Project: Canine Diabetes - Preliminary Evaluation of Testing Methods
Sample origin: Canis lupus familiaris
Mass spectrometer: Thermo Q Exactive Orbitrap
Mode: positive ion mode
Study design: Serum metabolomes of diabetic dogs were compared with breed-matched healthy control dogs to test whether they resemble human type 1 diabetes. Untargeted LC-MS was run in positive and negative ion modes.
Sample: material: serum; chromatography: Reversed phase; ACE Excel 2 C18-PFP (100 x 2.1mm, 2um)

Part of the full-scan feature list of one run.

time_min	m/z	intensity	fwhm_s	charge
0.06	149.0817	7.6e5	1	-
0.06	127.0723	1.2e6	1	-
0.06	156.0512	3.1e5	1	-
0.06	153.0885	3.0e5	1	-
0.06	140.0566	2.8e5	1	-
0.06	153.0515	2.6e5	1	-
0.06	141.0880	2.6e5	1	-
0.06	225.9904	1.9e5	1	-
0.06	169.0940	1.9e5	1	-
0.06	132.1017	1.8e5	1	-
0.06	151.0724	1.8e5	1	-
0.06	103.0613	1.6e5	1	-
0.06	429.3715	1.3e6	1	-
0.06	129.0404	1.1e6	1	-
0.06	430.3779	1.0e6	1	-
0.06	128.1181	1.0e6	1	-
0.06	247.1658	1.0e6	1	-
0.06	146.9800	9.1e5	1	-
0.06	86.0964	7.0e5	4	-
0.06	105.0421	6.8e5	1	-
0.06	103.0864	6.5e5	1	-
0.06	420.2638	6.0e5	1	-
0.06	836.6165	5.8e5	1	1
0.06	760.5837	5.7e5	1	1
0.06	758.5678	5.5e5	1	1
0.06	126.0772	5.1e5	1	-
0.06	784.5830	5.0e5	1	1
0.06	197.0004	4.8e5	1	-
0.06	808.5833	4.7e5	1	1
0.06	97.0760	4.6e5	1	-
0.06	87.0554	4.4e5	1	-
0.06	127.0612	4.2e5	1	-
0.06	125.0818	3.8e5	1	-
0.06	108.0684	3.8e5	1	-
0.06	794.6046	3.3e5	1	1
0.06	165.1131	3.3e5	1	-
0.06	140.0817	3.1e5	1	-
0.06	121.0509	3.0e5	1	-
0.06	152.0676	2.8e5	1	-
0.06	115.0862	2.7e5	1	-
0.06	154.0831	2.4e5	1	-
0.06	165.9827	1.9e5	2	-
0.06	107.0603	1.8e5	1	-
0.06	137.0568	1.8e5	1	-
0.06	155.9738	1.7e5	1	-
0.06	121.0636	1.6e5	1	-
0.06	432.7628	1.1e6	1	2
0.06	812.6130	1.1e6	1	1
0.06	282.9096	9.7e5	1	1
0.06	226.0113	8.7e5	1	-
0.06	130.5331	8.7e5	1	-
0.06	120.0147	6.5e5	1	-
0.06	242.2835	6.1e5	1	-
0.06	101.5086	6.1e5	1	-
0.06	100.0138	4.9e5	1	-
0.06	406.7469	4.4e5	1	-
0.06	369.3504	4.3e5	1	-
0.06	445.7709	4.3e5	1	2
0.06	166.0971	4.0e5	1	-
0.06	419.7546	3.4e5	1	-
0.06	133.0327	3.3e5	1	-
0.06	133.5299	3.2e5	1	-
0.06	254.9148	3.2e5	1	-
0.06	228.0069	3.0e5	1	-
0.06	432.2633	2.6e5	1	-
0.06	108.5178	2.3e5	2	-
0.06	506.3606	2.1e5	1	-
0.06	119.5167	1.9e5	1	-
0.06	241.8829	1.9e5	1	-
0.06	92.0062	1.9e5	1	-
0.06	768.5886	1.8e5	1	-
0.07	139.9876	1.1e6	1	-
0.07	119.0252	8.1e5	1	-
0.07	132.0353	7.1e5	1	-
0.07	77.5001	6.9e5	1	-
0.07	100.0109	6.1e5	1	-
0.07	140.9955	5.9e5	1	-
0.07	91.0055	5.3e5	1	-
0.07	163.9904	4.9e5	1	-
0.07	113.5180	4.3e5	1	-
0.07	205.0165	4.0e5	1	-
0.07	92.5031	3.8e5	1	-
0.07	87.0041	3.8e5	1	-
0.07	118.0277	3.6e5	1	-
0.07	122.9639	3.5e5	1	-
0.07	78.9988	3.3e5	1	-
0.07	142.9910	2.9e5	1	-
0.07	70.9911	2.6e5	1	-
0.07	185.9825	2.5e5	1	-
0.07	145.9541	2.3e5	1	-
0.07	96.9606	2.1e5	1	-
0.07	96.5143	2.0e5	1	-
0.07	123.0914	1.9e5	1	-
0.07	190.9779	1.7e5	1	-
0.07	117.5293	1.6e5	1	-
0.07	94.0650	1.6e5	1	-
0.07	118.0861	1.3e6	34	-
0.07	148.4741	1.0e6	1	-
0.07	162.9977	1.0e6	4	-
0.07	287.8878	9.3e5	1	-
0.07	139.9628	7.5e5	1	-
0.07	105.5197	6.9e5	1	-
0.07	107.5172	6.9e5	1	-
0.07	200.9953	6.2e5	1	-
0.07	137.9873	5.2e5	2	-
0.07	300.9196	5.0e5	1	-
0.07	168.9873	5.0e5	1	-
0.07	152.9946	4.6e5	1	-
0.07	77.0009	4.6e5	1	-
0.07	153.9929	4.6e5	1	-
0.07	87.0440	4.5e5	1	-
0.07	234.9558	3.5e5	1	-
0.07	196.0165	3.1e5	1	-
0.07	138.4949	3.0e5	1	-
0.07	163.4907	3.0e5	1	-
0.07	131.9742	2.9e5	1	-
0.07	119.5227	2.8e5	1	-
0.07	147.9757	2.6e5	1	-
0.07	201.9904	2.6e5	1	-
0.07	286.8913	2.1e5	1	-
0.07	271.9155	2.0e5	1	-
0.07	72.9369	2.0e5	1	-
0.07	326.9195	1.7e5	1	-
0.07	130.5214	7.8e5	1	-
0.07	116.5240	6.7e5	1	-
0.07	195.9930	6.6e5	2	-
0.07	167.9982	3.7e5	1	-
0.07	149.9877	3.6e5	1	-
0.07	223.9877	3.2e5	3	-
0.07	147.9702	3.1e5	1	-
0.07	139.0177	3.0e5	4	-
0.07	125.5293	2.8e5	1	-
0.07	108.0228	2.2e5	1	-
0.08	199.9872	1.3e6	3	-
0.08	130.9661	1.2e6	2	-
0.08	119.0135	3.5e5	1	-
0.08	126.9717	2.7e5	1	-
0.08	169.9972	1.9e5	2	-
0.08	156.9656	1.7e5	8	-
0.10	90.0550	3.4e5	33	-
0.10	172.9767	2.2e5	9	-
0.12	108.0443	1.9e5	15	-
0.13	113.0345	1.7e5	33	-
0.14	97.0648	3.5e5	19	-
0.14	100.0756	1.8e5	34	-
0.15	87.0441	1.2e6	15	-
0.15	102.0628	2.1e5	12	-
0.15	85.0284	4.4e5	32	-
0.15	83.0491	2.0e5	20	-
0.16	104.1068	6.4e5	22	-
0.16	99.0804	5.2e5	15	-
0.16	141.1271	2.3e5	24	-
0.16	130.0940	1.8e5	17	-
0.17	113.0596	9.8e5	31	-
0.17	111.0803	7.6e5	21	-
0.17	185.0229	6.4e5	17	1
0.17	86.0600	2.7e5	32	-
0.17	123.1167	2.1e5	24	-
0.17	84.0444	1.7e5	26	-
0.17	94.0054	5.0e5	16	-
0.17	128.0704	3.2e5	33	-
0.17	95.0855	2.4e5	24	-
0.17	153.1270	2.0e5	32	-
0.17	163.0453	1.8e5	20	-
0.17	71.0492	1.6e5	12	-
0.17	113.0959	6.0e5	18	-
0.17	127.1115	4.9e5	23	-
0.17	96.0024	1.8e5	14	-
0.18	143.1064	1.3e6	21	-
0.18	85.0648	5.5e5	16	-
0.18	131.0701	2.5e5	32	-
0.18	83.0855	1.8e5	19	-
0.18	125.0960	7.4e5	24	-
0.18	127.0752	7.4e5	31	1
0.18	157.1220	6.9e5	28	-
0.18	141.0908	5.6e5	31	-
0.18	171.1376	3.8e5	31	-
0.18	116.0705	3.5e5	33	-
0.18	111.0439	3.1e5	32	-
0.18	155.1063	3.0e5	31	1
0.18	112.0392	2.0e5	27	-
0.19	117.0545	5.7e5	32	-
0.19	102.0548	3.6e5	32	-
0.19	143.0701	3.6e5	31	-
0.19	108.5363	6.3e5	22	-
0.19	176.9716	4.1e5	31	-
0.19	109.1011	3.8e5	27	-
0.19	115.0501	1.7e5	33	-
0.19	114.0549	5.2e5	32	1
0.19	125.0596	3.3e5	32	-
0.19	186.9558	3.1e5	33	-
0.20	81.0699	2.2e5	18	-
0.21	102.0912	3.8e5	34	-
0.22	99.0440	6.3e5	32	-
0.22	88.0757	6.1e5	32	-
0.22	88.0392	3.1e5	28	-
0.24	200.9952	7.2e5	28	1
0.24	139.1115	3.9e5	30	-
0.24	100.0392	3.0e5	32	-
0.24	185.1532	2.1e5	31	-
0.24	203.0334	2.4e5	21	-
0.26	103.0389	3.2e5	30	-
0.26	157.0857	2.9e5	31	-
0.27	115.0389	3.3e5	30	-
0.27	153.0907	1.9e5	31	-
0.27	104.0341	1.6e5	32	-
0.28	129.0546	4.3e5	31	-
0.28	139.0752	3.1e5	31	-
0.29	163.0597	1.9e5	33	-
0.30	171.1011	1.7e5	31	-
0.30	177.9794	3.5e5	26	-
0.30	161.9689	2.0e5	28	-
0.30	103.0501	1.9e5	33	-
0.31	127.0388	2.2e5	32	-
0.32	130.0497	1.6e5	30	-
0.34	135.9452	2.2e5	24	-
0.35	120.0766	1.8e5	27	-
0.36	171.1488	1.7e5	34	-
0.43	89.0345	2.2e5	30	-
0.46	142.9616	1.6e5	4	-
0.50	122.0191	4.7e5	29	-
0.52	139.9820	7.1e5	29	-
0.52	150.0139	4.3e5	29	-
0.55	113.0233	1.9e5	26	-
0.56	157.9736	2.9e5	26	-
0.57	118.9425	9.0e5	20	-
0.57	136.9530	6.7e5	20	-
0.57	139.9631	4.4e5	27	-
0.58	176.0131	2.9e5	5	-
0.58	143.0393	3.2e5	5	-
0.58	152.9971	2.5e5	5	-
0.58	116.9661	2.2e5	21	-
0.58	130.0078	9.5e5	5	1
0.58	134.9867	3.7e5	5	-
0.59	120.0235	1.3e6	5	-
0.59	125.0024	3.5e5	5	-
0.59	148.0182	6.6e5	5	-
0.60	88.5248	2.5e5	4	-
0.60	97.0076	2.2e5	5	-
0.60	83.0372	2.1e5	3	-
0.60	138.0340	1.9e5	5	-
0.60	91.5423	1.7e5	4	-
0.60	162.0070	1.1e6	4	1
0.60	97.0284	6.4e5	29	-
0.60	89.1074	2.2e5	3	-
0.60	169.9599	1.9e5	3	-
0.60	190.0020	1.6e5	4	-
0.60	126.9979	1.6e5	20	-
0.61	105.0032	1.1e6	3	1
0.61	100.0327	7.5e5	4	-
0.61	86.9927	4.7e5	3	1
0.61	106.9919	3.5e5	5	-
0.61	167.9630	3.4e5	3	-
0.61	97.9913	3.3e5	4	-
0.61	132.9980	3.3e5	3	-
0.61	190.9789	3.1e5	3	-
0.61	144.9919	2.7e5	3	1
0.61	153.9483	2.7e5	3	-
0.61	102.5354	2.6e5	3	-
0.61	156.0138	2.5e5	3	-
0.61	100.0290	2.5e5	4	-
0.61	129.9791	2.5e5	3	-
0.61	118.9838	2.3e5	3	-
0.61	102.0130	2.3e5	5	-
0.61	120.9807	1.1e6	4	-
0.61	148.9757	9.5e5	4	-
0.61	130.9652	9.0e5	4	-
0.61	146.0296	7.5e5	3	1
0.61	149.9525	7.2e5	3	-
0.61	151.9494	4.3e5	3	-
0.61	169.0454	3.7e5	3	1
0.61	79.5195	3.4e5	3	-
0.61	83.5359	3.2e5	3	-
0.61	91.0243	2.7e5	3	-
0.61	94.0451	2.7e5	3	-
0.61	97.5337	2.3e5	3	-
0.61	214.9169	2.0e5	3	-
0.61	192.9758	1.9e5	3	-
0.61	91.5237	1.9e5	3	-
0.61	132.0034	1.8e5	33	-
0.61	101.5275	2.7e5	4	1
0.61	232.9276	2.3e5	3	-
0.62	133.0969	6.9e5	1	-
0.62	130.0861	6.0e5	2	1
0.62	201.9920	1.9e5	1	-
0.62	255.9436	1.6e5	3	-
0.62	282.9041	2.3e5	1	-
0.62	350.8915	1.7e5	1	-
0.62	170.9570	8.6e5	1	-
0.62	204.9567	4.1e5	1	1
0.62	193.9733	3.0e5	1	-
0.62	142.9478	1.7e5	1	-
0.63	356.9083	9.9e5	2	1
0.63	424.8955	7.4e5	2	-
0.63	492.8834	4.0e5	2	1
0.63	196.9607	3.5e5	2	-
0.63	272.9439	3.2e5	2	-
0.63	134.9662	2.3e5	2	-
0.63	304.8939	2.1e5	1	-
0.63	156.9484	3.4e5	2	-
0.63	156.0420	3.2e5	3	-
0.63	560.8703	2.9e5	2	1
0.63	696.8454	2.7e5	2	-
0.63	628.8581	2.5e5	2	-
0.63	168.9662	1.8e5	2	-
0.63	832.8195	1.7e5	2	-
0.63	631.8666	1.8e5	2	-
0.64	118.9715	1.6e5	3	-
0.64	70.0125	2.3e5	1	-
0.64	224.9353	1.8e5	2	-
0.64	167.0674	3.1e5	5	-
0.64	636.8781	2.1e5	2	-
0.64	699.8532	1.7e5	2	1
0.65	669.3700	3.4e5	1	2
0.65	179.1036	3.2e5	5	-
0.65	179.0673	2.4e5	4	-
0.65	160.9677	6.1e5	3	-
0.65	132.9871	2.6e5	5	-
0.65	941.3194	2.1e5	1	-
0.65	193.1200	2.0e5	5	-
0.65	126.0159	1.8e5	5	-
0.65	567.3891	1.7e5	1	-
0.65	292.9222	1.6e5	2	-
0.65	974.8123	1.3e6	2	1
0.65	736.8560	1.2e6	1	1
0.65	804.8433	1.0e6	1	1
0.65	83.0215	9.2e5	5	-
0.65	872.8309	7.6e5	1	1
0.65	514.8744	5.1e5	2	-
0.65	940.8181	4.8e5	2	1
0.65	676.8561	4.3e5	1	1
0.65	635.3763	4.2e5	1	-
0.65	137.0570	3.9e5	5	-
0.65	703.3638	3.9e5	1	-
0.65	642.8616	3.8e5	2	-
0.65	105.0422	3.8e5	4	-
0.65	710.8497	3.7e5	1	-
0.65	778.8366	3.7e5	1	-
0.65	608.8691	3.2e5	1	-
0.65	601.3821	3.0e5	2	2
0.65	737.3582	3.0e5	2	2
0.65	744.8433	2.9e5	2	-
0.65	185.0417	2.9e5	4	-
0.65	110.0211	2.7e5	5	-
0.65	771.3513	2.7e5	1	-
0.65	165.0521	2.6e5	5	-
0.65	532.8937	2.5e5	2	-
0.65	125.0319	2.4e5	5	-
0.65	805.3455	2.3e5	2	2
0.65	839.3382	1.9e5	1	-
0.65	907.3261	1.8e5	1	-
0.65	975.3146	1.8e5	1	2
0.65	880.8186	1.8e5	2	-
0.65	854.8095	1.6e5	1	-
0.66	446.8867	1.1e6	2	1
0.66	151.0727	4.6e5	5	-
0.66	582.8609	4.4e5	1	-
0.66	153.0519	4.4e5	5	-
0.66	165.0883	4.4e5	5	-
0.66	139.0363	3.7e5	5	-
0.66	124.0367	3.7e5	5	-
0.66	181.0829	2.9e5	4	-
0.66	650.8486	2.6e5	1	-
0.66	718.8354	2.5e5	1	-
0.66	96.0419	2.5e5	5	-
0.66	873.3330	2.4e5	2	-
0.66	812.8299	2.3e5	1	-
0.66	786.8234	2.0e5	1	-
0.66	258.8995	1.6e5	2	-
0.66	828.8082	9.4e5	1	-
0.66	697.8483	5.9e5	1	-
0.66	629.8601	5.5e5	1	1
0.66	595.8669	5.0e5	1	-
0.66	123.0414	2.8e5	4	-
0.66	833.8234	2.5e5	1	-
0.66	867.8160	2.4e5	1	-
0.66	121.0370	2.2e5	5	-
0.66	760.8203	1.1e6	1	-
0.66	750.7929	6.8e5	1	-
0.66	626.8434	6.5e5	1	-
0.66	694.8310	6.0e5	1	-
0.66	504.8456	2.3e5	1	-
0.66	108.9486	1.7e5	2	-
0.67	614.8168	1.3e6	1	-
0.67	548.8270	1.1e6	1	-
0.67	682.8048	9.2e5	1	-
0.67	616.8145	8.2e5	1	-
0.67	674.7721	6.7e5	1	-
0.67	684.8009	6.6e5	1	-
0.67	368.8704	5.6e5	1	-
0.67	436.8572	3.7e5	1	-
0.67	482.8353	2.1e5	1	-
0.67	370.8675	2.1e5	1	-
0.67	536.8010	1.2e6	1	-
0.67	538.7982	1.2e6	1	-
0.67	169.0944	1.1e6	2	-
0.67	606.7855	1.0e6	1	-
0.67	604.7881	7.9e5	1	-
0.67	664.7438	7.6e5	1	-
0.67	177.0606	6.8e5	1	-
